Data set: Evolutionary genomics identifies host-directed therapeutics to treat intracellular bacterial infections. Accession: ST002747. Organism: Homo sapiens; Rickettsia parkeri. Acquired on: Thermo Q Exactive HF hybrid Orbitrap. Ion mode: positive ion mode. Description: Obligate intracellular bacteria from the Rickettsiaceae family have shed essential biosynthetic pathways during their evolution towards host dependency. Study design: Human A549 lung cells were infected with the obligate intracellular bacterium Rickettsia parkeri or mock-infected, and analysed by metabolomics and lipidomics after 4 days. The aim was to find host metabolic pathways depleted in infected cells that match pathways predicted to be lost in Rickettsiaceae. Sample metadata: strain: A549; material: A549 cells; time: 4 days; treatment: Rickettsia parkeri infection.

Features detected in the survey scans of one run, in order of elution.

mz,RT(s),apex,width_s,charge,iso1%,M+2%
967.8217,530,1.0e6,6,1,66,27
1388.9610,533,4.5e6,7,1,80,37
701.6062,533,1.5e6,6,1,45,13
838.6927,533,1.0e6,9,1,62,-
696.6508,534,1.9e6,6,1,48,-
1393.9155,534,1.4e6,7,1,88,44
722.6664,535,6.7e6,6,1,51,15
727.6215,535,3.6e6,6,1,51,15
806.7601,535,9.6e5,6,1,53,15
753.6371,535,9.3e5,6,1,52,14
748.6820,536,2.2e6,6,1,52,-
788.6763,536,8.1e5,17,1,60,-
865.7119,537,8.9e5,10,-,-,-
858.6945,538,2.3e6,6,1,56,17
884.7461,538,1.9e6,12,1,56,-
1054.2976,538,2.2e6,5,1,98,94
1414.9756,538,2.2e6,10,1,83,-
662.6813,538,2.1e6,11,1,51,14
864.7085,538,1.5e6,10,-,-,-
723.7705,540,6.0e6,5,1,53,14
737.7862,540,5.3e6,5,1,53,14
658.6478,540,2.4e6,5,1,45,-
694.7189,540,1.5e6,6,-,-,-
1419.9302,540,7.9e5,10,-,-,-
1376.9608,540,7.8e5,8,1,91,42
678.6765,542,6.8e6,6,1,49,11
779.7969,542,1.3e6,6,1,57,-
700.6583,543,3.0e6,5,1,50,12
660.6661,543,2.0e6,5,1,50,-
886.7612,543,1.3e6,11,1,55,-
765.7804,543,1.0e6,6,1,55,19
860.7457,545,8.7e5,5,1,57,-
883.7372,546,2.3e6,6,-,-,-
882.7337,547,3.6e6,5,-,-,-
769.6320,548,1.6e6,7,1,50,14
738.6611,550,2.3e6,10,1,54,14
1369.9142,550,2.4e6,7,1,74,39
1034.8150,550,1.0e6,4,1,65,-
1338.9446,550,9.9e5,6,1,80,34
815.6963,551,9.1e5,10,-,-,-
848.7701,551,2.4e6,11,-,-,-
820.7366,551,1.1e6,12,1,53,-
736.6816,551,8.4e5,5,1,67,-
1347.9339,552,1.8e6,5,1,82,39
984.7998,552,1.5e6,5,1,65,23
1417.9088,552,1.0e6,5,1,83,-
301.7888,552,9.1e5,3,-,-,-
834.7551,552,2.5e6,9,1,61,23
793.7073,552,1.5e6,11,-,-,-
966.7547,553,5.5e6,5,1,73,26
1440.9901,553,5.5e6,7,-,-,-
890.7236,553,2.1e6,9,1,69,-
1398.9400,553,1.6e6,7,-,-,-
814.6918,553,1.6e6,9,-,-,-
849.7738,553,1.4e6,11,1,44,-
890.7804,553,9.6e5,15,-,-,-
1010.8149,553,8.6e5,7,1,64,-
994.7815,553,8.1e5,5,1,57,23
1395.9288,553,1.0e7,7,1,86,38
1373.9487,553,8.7e6,7,1,85,38
575.5036,553,2.3e6,10,1,44,-
1428.9900,553,9.7e5,8,1,85,-
1475.0694,553,8.6e5,7,1,80,45
847.7576,553,8.5e5,12,-,-,-
918.8099,553,8.3e5,18,1,78,-
1441.9938,554,4.9e6,7,-,-,-
547.4723,554,2.1e6,9,1,40,-
992.7662,554,9.7e5,6,1,73,-
954.7887,554,1.7e6,7,1,65,20
892.7952,554,1.6e6,13,-,-,-
732.5539,554,7.7e5,15,-,-,-
874.7864,555,3.2e6,16,-,-,-
866.7800,555,1.2e6,6,1,48,22
860.7711,555,3.8e6,11,-,-,-
902.7576,556,5.9e6,6,1,57,14
916.7396,556,2.4e6,9,1,67,-
875.7898,556,2.0e6,15,-,-,-
650.6811,557,2.2e6,6,1,45,-
846.7541,557,1.4e6,15,-,-,-
893.7992,557,8.1e5,14,-,-,-
920.8236,557,8.0e5,11,-,-,-
861.7743,557,2.1e6,11,-,-,-
819.7249,557,1.8e6,17,-,-,-
795.6478,557,1.3e6,19,-,-,-
894.8071,557,8.1e5,9,1,55,-
1421.9429,558,7.1e6,7,1,91,41
1399.9642,558,5.2e6,7,1,94,42
969.8356,558,4.7e6,5,1,64,21
1467.0062,558,2.8e6,8,1,98,-
573.4881,558,1.0e6,8,1,43,-
995.8515,558,9.9e5,6,-,-,-
1444.9286,558,8.0e5,4,-,-,-
928.7731,559,4.7e6,7,1,62,18
942.7555,559,1.7e6,14,1,66,-
752.6760,559,7.7e5,9,-,-,-
840.7077,560,6.4e6,6,1,63,-
886.7871,560,1.9e6,15,1,73,-
996.8536,560,8.0e5,6,1,43,-
910.7874,560,8.0e5,6,1,61,-
924.8015,561,1.0e6,6,-,-,-
1447.9589,562,2.6e6,9,1,90,48
896.7124,562,1.0e6,5,-,-,-
1425.9785,563,2.0e6,7,-,-,-
1129.3171,563,1.7e6,5,1,96,64
1128.3157,563,1.5e6,5,-,-,-
950.8170,564,3.2e6,9,1,62,27
1378.9754,564,2.6e6,7,1,80,32
936.8022,564,2.2e6,9,1,76,27
1426.9823,564,1.6e6,8,1,52,-
901.8050,564,1.4e6,18,-,-,-
907.7542,564,1.1e6,10,-,-,-
923.7902,564,8.0e5,8,-,-,-
778.6922,564,1.9e6,11,-,-,-
871.6787,565,2.0e6,8,1,69,-
1405.9941,565,8.5e6,7,1,47,16
1494.0260,565,1.1e6,13,-,-,-
724.6815,566,3.4e6,11,1,51,14
1409.9435,566,1.4e6,6,1,90,39
1387.9653,566,1.1e6,6,1,81,47
779.6955,566,1.1e6,11,1,30,-
1404.9906,567,9.4e6,8,-,-,-
750.6972,567,7.4e6,5,1,53,16
900.8026,567,2.2e6,17,-,-,-
1493.0221,567,1.0e6,14,-,-,-
755.6523,567,1.4e6,5,1,60,14
1473.9737,567,9.7e5,5,1,85,-
962.8174,568,2.7e6,9,1,67,-
933.7655,568,9.1e5,8,-,-,-
921.7737,568,2.2e6,6,1,60,-
976.8331,568,3.7e6,8,1,70,-
949.8053,568,9.0e5,8,-,-,-
934.7779,568,8.7e5,9,-,-,-
897.6940,569,3.3e6,8,1,68,21
821.6631,569,1.5e6,13,1,59,18
1435.9603,570,9.2e5,6,1,82,43
1434.0186,570,1.0e6,11,-,-,-
847.6788,571,1.3e6,8,1,64,24
1431.0060,571,7.4e6,6,1,78,37
923.7085,571,9.2e5,6,-,-,-
936.7803,572,6.4e6,5,1,71,23
923.7585,572,3.4e6,5,-,-,-
781.6130,572,9.9e5,5,1,53,-
671.5034,572,9.1e5,5,-,-,-
604.4446,572,8.0e5,6,-,-,-
1495.0356,572,2.3e6,5,-,-,-
901.6468,572,2.1e6,5,1,60,27
301.7967,572,1.7e6,3,-,-,-
535.3784,572,1.3e6,5,-,-,-
509.3627,572,1.1e6,5,1,29,-
713.5505,572,9.9e5,6,1,73,-
645.4871,572,9.5e5,5,-,-,-
399.2528,572,8.0e5,5,1,37,-
523.3781,572,7.9e5,5,-,-,-
659.5044,572,7.7e5,4,-,-,-
220.4257,572,1.9e6,5,-,-,-
895.7463,573,4.2e6,13,-,-,-
1366.9752,573,3.0e6,6,1,89,43
220.1819,573,2.8e6,5,2,25,-
220.4326,573,1.9e6,5,-,-,-
1399.9546,573,1.4e6,7,-,-,-
886.7609,573,1.3e6,5,1,61,-
924.7583,573,1.1e6,5,-,-,-
237.1121,573,1.1e6,5,-,-,-
455.3151,573,9.8e5,5,-,-,-
907.7263,573,4.1e6,6,-,-,-
220.1749,573,2.8e6,5,2,22,-
866.7050,573,1.7e6,4,-,-,-
664.6968,573,1.6e6,6,1,68,-
467.3157,573,1.4e6,5,1,38,-
984.7640,573,9.9e5,5,-,-,-
441.2998,573,9.6e5,5,-,-,-
577.4249,573,9.4e5,5,-,-,-
591.4408,573,8.3e5,5,-,-,-
921.7423,574,6.6e6,6,1,85,-
603.4408,574,1.5e6,5,-,-,-
301.7929,574,3.5e6,2,-,-,-
1397.9448,574,3.0e6,8,1,77,-
740.6764,575,5.8e6,5,1,55,18
1375.9636,575,4.3e6,7,1,76,34
1457.0209,575,2.7e6,6,1,76,44
771.6470,575,1.1e6,9,1,52,-
888.7773,575,1.8e6,3,1,47,-
988.8331,575,1.7e6,5,1,80,-
824.7681,575,1.0e6,4,1,54,-
920.8242,575,9.4e5,5,1,57,-
810.7540,575,9.1e5,3,1,54,-
577.5140,575,8.6e5,11,-,-,-
1425.9678,576,5.6e6,7,-,-,-
804.7077,576,3.2e6,17,1,55,-
912.8049,576,2.2e6,7,1,67,46
926.8169,576,1.9e6,14,1,72,-
1002.8497,576,1.3e6,11,1,99,-
1469.0212,576,6.4e6,16,-,-,-
1504.1021,576,1.3e6,8,1,49,-
1419.2126,576,1.2e6,4,1,92,47
1052.8624,576,1.0e6,5,1,66,-
959.7815,576,8.6e5,9,-,-,-
575.5035,577,8.3e6,9,1,40,-
836.7704,577,8.2e6,7,1,59,18
851.7890,577,3.4e6,8,1,37,-
